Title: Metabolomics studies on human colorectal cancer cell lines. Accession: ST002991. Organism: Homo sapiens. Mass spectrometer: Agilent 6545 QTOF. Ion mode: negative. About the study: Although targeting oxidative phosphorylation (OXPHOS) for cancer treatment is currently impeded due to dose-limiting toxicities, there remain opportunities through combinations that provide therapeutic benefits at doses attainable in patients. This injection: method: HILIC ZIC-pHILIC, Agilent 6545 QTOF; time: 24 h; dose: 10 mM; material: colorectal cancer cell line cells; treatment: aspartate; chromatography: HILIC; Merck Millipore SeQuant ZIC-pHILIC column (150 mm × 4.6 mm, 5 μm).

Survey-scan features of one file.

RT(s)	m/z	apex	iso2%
904	235.972	3.1e3	-
905	210.929	2.4e3	-
907	252.065	2.7e3	-
907	99.926	2.1e3	-
907	116.007	2.4e3	-
908	170.997	7.3e3	-
908	144.061	2.1e3	-
908	603.989	2.1e3	-
909	103.004	3.2e3	-
909	358.879	2.3e3	-
909	325.541	2.0e3	-
909	137.987	8.4e3	-
909	163.041	5.2e3	-
909	138.001	4.3e3	-
909	138.942	3.4e3	-
910	297.152	2.4e3	-
910	164.054	2.4e3	-
910	329.116	2.2e3	-
910	274.881	2.0e3	-
911	164.038	4.5e3	-
911	526.040	3.5e3	-
911	325.204	2.7e3	-
911	137.936	2.4e3	-
912	406.901	2.6e3	-
913	411.089	3.5e3	-
913	161.060	2.3e3	-
913	380.861	2.2e3	-
914	416.112	2.9e3	-
914	189.076	2.0e3	-
915	228.931	3.3e3	-
915	444.996	3.2e3	-
915	164.053	2.4e3	-
915	244.906	2.3e3	-
915	257.924	2.1e3	-
915	210.900	2.0e3	-
916	313.952	5.6e3	-
917	173.974	7.1e3	-
917	435.106	4.5e3	-
917	314.929	2.6e3	-
917	247.456	2.2e3	-
